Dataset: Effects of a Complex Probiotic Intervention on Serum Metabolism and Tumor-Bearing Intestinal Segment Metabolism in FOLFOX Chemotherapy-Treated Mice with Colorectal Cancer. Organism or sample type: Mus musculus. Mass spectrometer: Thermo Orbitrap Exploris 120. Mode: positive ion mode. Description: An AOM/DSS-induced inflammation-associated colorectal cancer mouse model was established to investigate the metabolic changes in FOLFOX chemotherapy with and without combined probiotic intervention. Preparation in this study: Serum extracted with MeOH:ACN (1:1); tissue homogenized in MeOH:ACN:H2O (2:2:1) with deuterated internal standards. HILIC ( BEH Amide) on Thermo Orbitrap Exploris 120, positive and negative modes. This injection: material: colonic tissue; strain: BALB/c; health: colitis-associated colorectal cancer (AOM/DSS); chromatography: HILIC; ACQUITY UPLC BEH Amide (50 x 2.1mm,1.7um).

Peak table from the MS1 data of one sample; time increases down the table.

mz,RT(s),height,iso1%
198.095,128,3.2e5,-
298.176,128,3.0e5,-
164.082,128,2.9e5,-
180.077,128,2.8e5,-
191.048,129,3.4e6,-
163.050,129,1.2e6,-
291.097,129,9.4e5,16
194.154,129,8.2e5,-
340.137,129,5.3e5,-
291.134,129,4.2e5,-
88.076,129,3.6e5,-
123.941,129,3.3e5,-
74.060,129,2.6e5,-
230.139,130,9.9e5,13
165.066,130,8.6e5,-
345.144,130,5.3e5,29
341.129,130,4.8e5,-
397.306,130,3.0e5,-
357.103,130,3.0e5,-
207.080,130,3.0e5,-
233.149,130,3.3e6,10
237.123,130,1.1e6,-
274.274,130,8.6e5,18
319.165,130,5.5e5,-
329.182,130,5.0e5,-
302.171,130,5.0e5,-
272.186,130,4.5e5,-
470.288,130,3.8e5,-
401.185,130,2.9e5,-
275.160,130,2.9e5,-
253.118,131,3.4e6,13
512.174,131,3.0e6,32
360.228,131,2.7e6,22
330.227,131,6.2e5,-
120.080,131,4.5e5,-
526.387,131,4.3e5,-
412.306,131,2.9e5,-
525.135,132,9.9e5,32
357.152,132,7.9e5,-
367.026,132,6.4e5,-
534.156,132,6.2e5,30
326.083,132,5.1e5,-
245.090,132,3.6e5,-
531.185,132,3.3e5,-
342.061,132,2.9e5,-
113.048,132,2.7e5,-
150.077,132,2.5e6,8
277.155,132,8.0e5,-
141.138,132,7.3e5,-
202.097,132,6.3e5,-
351.052,132,5.2e5,-
185.071,132,4.6e5,-
318.202,132,4.0e5,-
142.086,132,3.6e5,-
101.107,132,3.5e5,-
214.144,132,2.8e5,-
83.060,133,2.4e6,5
144.138,133,1.3e6,10
190.144,133,9.4e5,-
493.281,133,8.8e5,-
254.139,133,7.6e5,-
180.102,133,5.5e5,-
126.102,133,4.0e5,-
196.144,133,3.9e5,-
144.065,133,3.1e5,-
201.123,133,2.9e5,-
149.071,133,2.8e5,-
263.139,134,2.7e6,15
176.139,134,8.0e5,-
498.356,134,7.9e5,-
97.076,134,6.2e5,-
113.107,134,4.3e5,-
179.118,134,2.8e5,-
102.066,134,2.1e6,-
84.081,134,2.0e6,-
88.087,134,1.9e6,-
141.113,134,8.8e5,-
122.081,134,6.2e5,-
221.096,134,5.5e5,-
173.140,134,3.8e5,-
198.076,134,2.9e5,-
344.243,134,2.8e5,-
258.170,135,9.0e5,14
99.055,135,6.0e5,-
419.291,135,5.1e5,-
328.212,135,4.8e5,-
137.059,135,4.0e5,-
346.259,135,2.9e5,-
207.113,135,2.8e5,-
289.141,136,5.5e5,-
401.338,136,4.7e5,-
217.118,136,4.3e5,-
396.177,136,4.1e5,-
129.102,136,1.1e6,-
154.061,136,7.5e5,-
140.118,136,7.0e5,-
100.076,136,4.0e5,-
415.303,136,3.5e5,-
187.180,137,6.1e5,-
107.967,137,4.5e5,-
399.322,137,3.6e5,-
87.092,137,3.0e5,-
478.198,137,2.7e5,-
204.087,138,2.0e6,8
251.106,138,1.3e6,11
318.228,138,1.2e6,-
222.097,138,1.1e6,-
328.223,138,1.0e6,16
126.066,138,9.4e5,-
118.123,138,9.2e5,-
70.065,138,7.1e5,-
112.087,138,5.8e5,-
186.076,138,5.4e5,-
170.129,138,4.0e5,-
103.061,138,3.4e5,-
409.306,138,3.1e5,-
260.053,138,3.1e6,8
177.102,138,1.1e6,-
229.097,138,4.9e5,-
168.025,138,3.9e5,-
280.103,138,3.9e5,-
182.027,139,2.1e6,-
196.097,139,1.0e6,-
332.243,139,9.7e5,-
280.155,139,6.8e5,-
89.034,139,6.3e5,-
176.082,139,5.1e5,-
139.098,139,4.0e5,-
304.087,139,3.7e5,-
572.299,139,3.6e5,39
211.039,139,3.5e5,-
225.098,139,3.4e5,-
302.084,139,3.1e5,-
233.150,140,3.2e6,12
570.283,140,2.6e6,30
229.155,140,2.6e6,12
253.118,140,1.5e6,-
185.092,140,9.1e5,-
334.179,140,6.9e5,-
568.265,140,3.6e5,-
320.065,140,3.4e5,-
592.265,140,3.3e5,-
584.238,140,2.6e5,-
546.283,140,2.8e6,27
608.392,140,6.8e5,-
159.055,140,6.4e5,-
606.377,140,5.3e5,-
373.281,140,4.1e5,-
174.112,140,3.9e5,-
594.376,140,3.5e5,-
162.112,140,3.4e5,-
621.303,141,3.0e6,33
638.330,141,2.6e6,34
580.361,141,2.6e6,28
217.166,141,2.1e6,-
311.119,141,1.6e6,-
361.274,141,1.6e6,26
268.152,141,1.4e6,-
643.286,141,1.2e6,37
603.293,141,1.0e6,-
289.137,141,8.9e5,-
659.259,141,8.8e5,-
327.093,141,8.1e5,-
401.287,141,7.0e5,40
602.344,141,6.4e5,-
420.274,141,5.4e5,-
284.126,141,5.1e5,-
364.186,141,4.4e5,-
85.030,141,4.2e5,-
582.375,141,4.2e5,-
645.302,141,3.6e5,-
562.255,141,2.9e5,-
146.117,142,3.4e6,6
238.093,142,2.3e6,-
522.283,142,1.9e6,30
318.228,142,1.3e6,-
326.146,142,1.1e6,-
187.096,142,1.0e6,-
260.075,142,9.7e5,-
184.073,142,7.6e5,-
276.049,142,7.5e5,-
224.112,142,7.1e5,-
623.319,142,6.9e5,-
578.345,142,6.8e5,-
210.076,142,5.8e5,-
85.028,142,5.7e5,-
640.345,142,5.5e5,-
387.297,142,5.1e5,-
262.119,142,4.9e5,-
363.290,142,3.4e5,-
576.329,142,3.4e5,-
330.227,142,3.3e5,-
308.196,142,3.0e5,-
263.175,142,2.9e5,-
552.330,143,1.8e6,30
495.297,143,1.1e6,30
160.097,143,9.8e5,-
574.314,143,9.6e5,38
554.346,143,7.1e5,-
151.087,143,4.8e5,-
298.097,143,4.7e5,30
199.144,143,4.1e5,-
264.108,143,4.0e5,-
155.118,143,3.5e5,-
397.306,143,3.4e5,-
176.128,143,3.1e5,-
339.289,143,2.9e5,-
212.139,143,2.8e5,-
292.130,143,2.8e5,-
227.139,143,2.0e6,12
261.144,143,7.9e5,-
540.330,143,6.1e5,-
161.071,143,5.2e5,-
419.290,143,4.6e5,-
166.072,143,3.4e5,-
353.122,143,3.2e5,-
259.069,143,3.1e5,-
346.212,144,2.2e6,21
88.112,144,1.4e6,-
266.139,144,9.6e5,-
302.150,144,5.1e5,-
281.099,144,4.2e5,-
356.183,144,3.4e5,-
315.166,144,3.3e5,-
178.071,144,3.2e5,-
222.112,144,2.7e5,-
564.270,145,3.0e6,26
130.097,145,1.9e6,-
259.101,145,1.2e6,-
128.082,145,9.8e5,-
508.303,145,8.0e5,24
275.075,145,7.1e5,-
251.106,145,6.7e5,-
586.253,145,6.1e5,-
520.244,145,5.8e5,-
274.165,145,5.7e5,-
589.308,145,4.6e5,-
246.134,145,4.4e5,-
187.108,145,4.2e5,-
112.087,145,3.8e5,-
341.305,145,3.6e5,-
156.113,145,2.9e5,-
170.129,145,2.9e5,-
512.299,145,1.1e6,-
302.218,145,9.1e5,-
144.113,145,7.4e5,-
220.100,145,5.8e5,-
224.089,145,3.4e5,-
328.186,145,2.8e5,-
228.098,145,2.6e5,-
223.094,146,1.4e6,-
256.140,146,1.2e6,-
130.123,146,6.1e5,-
225.085,146,3.8e5,-
94.065,146,3.2e5,-
601.335,147,3.0e6,30
217.097,147,8.8e5,-
118.122,147,6.0e5,-
188.128,147,5.7e5,-
520.265,147,4.1e5,-
90.055,147,3.6e5,-
116.045,147,3.5e5,-
420.275,147,3.5e5,-
206.117,147,3.4e5,-
104.992,147,2.9e5,-
175.053,147,2.8e5,-
623.317,147,1.7e6,-
170.081,147,1.6e6,-
133.072,147,1.6e6,-
145.072,147,1.6e6,-
228.083,147,1.0e6,-
359.265,147,8.6e5,-
185.128,147,6.8e5,-
581.308,147,6.4e5,-
244.057,147,5.3e5,-
219.080,147,5.0e5,-
545.272,147,3.1e5,-
595.350,147,2.7e5,-
244.154,148,3.2e6,17
302.196,148,2.3e6,16
103.054,148,2.2e6,9
114.066,148,1.7e6,-
90.091,148,1.4e6,-
248.077,148,1.3e6,17
173.165,148,1.2e6,-
283.129,148,9.7e5,-
442.270,148,9.3e5,-
131.049,148,9.2e5,-
210.050,148,8.6e5,-
72.081,148,8.5e5,-
256.097,148,6.9e5,-
134.032,148,6.8e5,-
159.028,148,6.0e5,-
306.148,148,5.3e5,-
314.181,148,5.2e5,-
418.259,148,5.0e5,-
190.086,148,4.7e5,-
220.108,148,4.7e5,-
226.024,148,4.4e5,-
118.065,148,4.3e5,-
353.134,148,3.6e5,-
270.059,148,3.3e5,-
399.260,148,3.2e5,-
345.213,148,3.2e5,-
110.071,148,3.2e5,-
156.149,148,3.1e5,-
254.114,148,3.0e5,-
560.308,148,2.9e5,-
621.301,148,2.9e5,-
300.127,148,2.9e5,-
286.035,148,2.7e5,-
369.112,149,1.7e6,24
149.060,149,1.4e6,-
146.129,149,9.3e5,-
518.214,149,9.2e5,-
264.054,149,7.4e5,-
373.281,149,7.1e5,-
395.291,149,5.9e5,-
186.112,149,5.9e5,-
302.064,149,5.8e5,-
128.095,149,5.8e5,-
332.182,149,5.8e5,-
150.006,149,5.7e5,-
225.123,149,4.9e5,-
410.410,149,4.7e5,-
394.161,149,4.3e5,-
289.103,149,4.1e5,-
111.016,149,4.0e5,-
413.156,149,3.8e5,-
282.027,149,3.3e5,-
328.063,149,3.2e5,-
487.124,149,3.0e5,-
370.137,149,2.8e5,-
649.323,149,2.7e5,-
266.088,149,2.6e5,-
567.191,149,3.5e6,21
589.172,149,2.0e6,-
555.293,149,1.5e6,-
205.061,149,1.3e6,-
573.303,149,1.2e6,-
605.146,149,1.1e6,-
85.076,149,1.0e6,-
410.189,149,1.0e6,-
738.383,149,9.3e5,-
188.176,149,9.3e5,-
153.054,149,6.2e5,-
295.201,149,6.2e5,-
153.041,149,5.8e5,-
159.113,149,5.6e5,-
395.142,149,4.4e5,-
342.152,149,4.3e5,-
204.159,149,3.5e5,-
326.207,149,2.8e5,-
158.117,150,3.4e6,-
146.165,150,1.4e6,-
314.207,150,1.2e6,-
215.139,150,1.0e6,-
175.001,150,8.4e5,-
192.102,150,7.6e5,-
595.285,150,6.8e5,-
112.062,150,6.2e5,-
359.229,150,6.0e5,-
320.175,150,4.9e5,-
114.091,150,3.9e5,-
229.118,150,3.4e5,-
429.270,150,2.8e5,-
417.332,150,2.7e5,-
147.113,150,2.7e5,-
335.128,151,1.1e6,-
133.099,151,1.1e6,-
252.102,151,4.8e5,-
176.065,151,4.2e5,-
379.171,151,4.0e5,-
298.066,151,3.8e5,-
408.395,151,3.5e5,-
426.028,151,3.3e5,-
734.569,151,3.2e5,49
337.139,151,3.0e5,-
319.151,151,2.8e5,-
376.154,151,2.6e5,-
223.108,151,3.2e6,14
175.119,151,2.3e6,9
146.060,151,1.6e6,-
342.169,151,1.6e6,17
173.081,151,1.6e6,11
255.119,151,1.5e6,-
159.092,151,1.4e6,-
170.060,151,1.2e6,-
332.101,151,1.2e6,-
345.188,151,1.0e6,-
214.092,151,9.8e5,-
85.028,151,9.5e5,-
326.192,151,8.3e5,-
316.127,151,8.3e5,-
85.030,151,8.2e5,-
198.974,151,8.1e5,-
444.317,151,6.0e5,-
450.244,151,6.0e5,-
173.128,151,5.9e5,-
286.090,151,5.5e5,-
